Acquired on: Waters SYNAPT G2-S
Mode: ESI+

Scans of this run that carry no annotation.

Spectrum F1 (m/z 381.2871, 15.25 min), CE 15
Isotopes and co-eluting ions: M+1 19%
STRONG (over 10%): 165.078 180.100 206.080 234.114 263.138 279.172 288.227 292.174 336.229 341.953 381.289. WEAK (up to 10%): 112.079 119.084 176.110 177.814 200.104 291.170 305.769 306.205 319.113 367.863 378.895.

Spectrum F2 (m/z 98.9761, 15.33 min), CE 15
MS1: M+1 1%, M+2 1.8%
STRONG (over 10%): 50.836 52.679 54.861 56.098 56.201 57.516 59.469 61.422 65.083 69.742 70.164 73.319 73.840 77.647 78.682 79.071 79.336 80.697.

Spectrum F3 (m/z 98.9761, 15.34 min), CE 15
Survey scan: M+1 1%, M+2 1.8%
STRONG (over 10%): 54.464 82.019 83.539.

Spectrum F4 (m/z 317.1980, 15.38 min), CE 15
STRONG (over 10%): 51.981 55.083 62.018 67.931 80.048 94.975 127.165 141.986 149.058 149.110 165.115 181.126 235.145 240.978 254.209 258.104 271.180 272.141 277.089 277.154 295.174 312.342.

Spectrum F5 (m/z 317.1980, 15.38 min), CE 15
STRONG (over 10%): 78.984 97.063 107.934 123.977 135.115 139.076 166.125 180.065 189.125 195.109 207.142 212.104 226.110 245.118 266.177 272.138 281.190 291.119 294.676 295.169 307.173 314.090.

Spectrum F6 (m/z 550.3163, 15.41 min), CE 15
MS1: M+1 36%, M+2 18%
STRONG (over 10%): 126.092 550.316. WEAK (up to 10%): 109.103 123.043 137.101 146.073 165.092 197.117 223.112 257.912 276.093 288.155 327.372 343.856 347.716 460.487 475.831 505.258 508.131 508.843 536.438 543.368.

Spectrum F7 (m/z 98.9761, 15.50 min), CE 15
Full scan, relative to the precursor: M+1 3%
STRONG (over 10%): 56.068 62.916 70.967 82.971 88.992.

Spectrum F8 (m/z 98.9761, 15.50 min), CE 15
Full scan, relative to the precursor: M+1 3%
STRONG (over 10%): 59.052 59.061 67.525 79.750 95.148.

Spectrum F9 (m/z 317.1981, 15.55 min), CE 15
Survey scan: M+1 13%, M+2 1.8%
STRONG (over 10%): 50.914 78.985 98.978 126.096 141.071 147.078 150.094 166.123 175.113 193.140 203.102 209.824 212.129 213.088 226.136 232.761 272.131 272.146 287.853 295.173 310.687 317.198.

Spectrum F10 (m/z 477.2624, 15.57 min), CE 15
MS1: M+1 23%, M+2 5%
STRONG (over 10%): 84.045 100.091 145.104 191.110 193.149 206.158 229.187 248.160 294.171 311.253 321.653 432.207 477.262. WEAK (up to 10%): 82.975 192.139 219.104 238.873 256.933 258.145 363.938 368.186 433.213.

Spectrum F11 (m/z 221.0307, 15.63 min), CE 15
STRONG (over 10%): 51.076 61.964 69.881 70.040 90.023 98.975 110.128 121.964 122.085 134.014 153.851 171.856 184.023 185.071 189.150 191.001 198.991 207.032 207.951 209.015 216.217 216.799.

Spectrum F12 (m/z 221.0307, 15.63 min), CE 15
STRONG (over 10%): 75.027 98.982 133.104 208.031.

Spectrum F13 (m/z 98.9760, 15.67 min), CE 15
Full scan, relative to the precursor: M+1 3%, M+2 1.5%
STRONG (over 10%): 71.088 84.980 85.089 87.043.

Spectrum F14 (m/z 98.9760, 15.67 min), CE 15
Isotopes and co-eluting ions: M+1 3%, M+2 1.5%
STRONG (over 10%): 96.618.

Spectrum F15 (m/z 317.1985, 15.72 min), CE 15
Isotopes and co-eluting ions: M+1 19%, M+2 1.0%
STRONG (over 10%): 104.070 121.101 133.102 135.972 140.163 145.186 147.115 182.120 194.110 200.137 203.126 214.005 215.764 259.021 260.216 263.137 264.163 270.310 286.168 298.237 305.742 317.198.

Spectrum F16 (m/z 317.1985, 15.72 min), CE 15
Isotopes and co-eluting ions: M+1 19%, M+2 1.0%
STRONG (over 10%): 78.985 103.128 104.062 124.076 148.114 158.096 167.072 200.129 203.122 209.124 220.131 221.967 247.900 266.996 272.142 277.049 278.037 285.886 294.160 296.875 309.734 312.179.

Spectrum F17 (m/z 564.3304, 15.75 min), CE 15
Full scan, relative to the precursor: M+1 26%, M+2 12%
STRONG (over 10%): 82.973 344.147 350.730 564.329. WEAK (up to 10%): 67.056 86.096 151.138 164.983 165.091 211.131 239.126 243.065 250.063 354.299 369.017 400.314 466.841 515.202 521.284 522.701 540.084 546.328.

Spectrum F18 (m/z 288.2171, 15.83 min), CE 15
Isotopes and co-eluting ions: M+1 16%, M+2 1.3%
STRONG (over 10%): 85.031 94.077 111.871 127.113 128.978 132.909 135.986 144.118 176.889 189.176 193.122 197.082 221.038 222.204 236.931 245.126 259.039 261.191 269.190 271.706 281.293 288.218.

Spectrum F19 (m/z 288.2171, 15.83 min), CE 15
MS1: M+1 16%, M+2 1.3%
STRONG (over 10%): 80.113 85.029 98.977 104.863 125.110 134.997 157.874 166.090 186.127 191.118 206.821 208.245 213.127 219.148 230.142 234.111 288.215.

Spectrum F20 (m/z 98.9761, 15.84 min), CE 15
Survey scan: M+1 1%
STRONG (over 10%): 78.102 92.978 93.041 94.092.

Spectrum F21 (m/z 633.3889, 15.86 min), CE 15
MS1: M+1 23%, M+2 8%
STRONG (over 10%): 194.120 486.214 633.389. WEAK (up to 10%): 88.985 131.965 146.947 216.076 302.174 306.190 320.188 350.194 390.727 403.411 459.736 509.784 525.606 531.269 564.341 588.308 588.333 588.344 589.336.

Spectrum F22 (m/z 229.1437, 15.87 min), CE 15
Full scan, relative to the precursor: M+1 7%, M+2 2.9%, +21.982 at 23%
STRONG (over 10%): 79.055 92.050 106.963 150.047 186.117 189.175 194.846 198.102.

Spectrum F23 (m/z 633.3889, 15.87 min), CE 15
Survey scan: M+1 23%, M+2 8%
STRONG (over 10%): 486.213 487.213 633.390. WEAK (up to 10%): 198.961 206.123 252.138 348.182 352.127 384.908 426.161 432.206 444.204 450.306 470.225 486.224 518.764 543.275 544.277 588.330 588.339 589.340 606.920.

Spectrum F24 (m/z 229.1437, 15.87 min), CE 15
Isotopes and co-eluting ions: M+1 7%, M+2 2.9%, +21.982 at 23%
STRONG (over 10%): 79.592 85.030 106.947 212.088.

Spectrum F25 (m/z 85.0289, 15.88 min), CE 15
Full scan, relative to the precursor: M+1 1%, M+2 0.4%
STRONG (over 10%): 84.460.

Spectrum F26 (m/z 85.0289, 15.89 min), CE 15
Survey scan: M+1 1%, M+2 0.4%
STRONG (over 10%): 81.342.

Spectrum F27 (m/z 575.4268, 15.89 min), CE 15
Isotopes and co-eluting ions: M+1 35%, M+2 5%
STRONG (over 10%): 288.218 289.219. WEAK (up to 10%): 85.029 229.143 289.224 290.225.

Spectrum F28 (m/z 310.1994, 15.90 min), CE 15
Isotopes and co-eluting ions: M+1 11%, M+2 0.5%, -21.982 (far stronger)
STRONG (over 10%): 84.878 116.001 125.998 126.084 128.066 137.075 147.117 181.082 199.097 217.899 232.748 235.806 248.164 251.126.

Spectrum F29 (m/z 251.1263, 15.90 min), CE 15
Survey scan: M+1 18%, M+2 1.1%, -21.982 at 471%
STRONG (over 10%): 114.152 141.017 152.914 180.943 189.224 192.979 194.974 197.098 210.128.

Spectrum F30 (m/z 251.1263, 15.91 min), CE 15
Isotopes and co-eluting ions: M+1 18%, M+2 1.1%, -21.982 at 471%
STRONG (over 10%): 102.057 112.994 162.930 191.003 210.984 216.225.
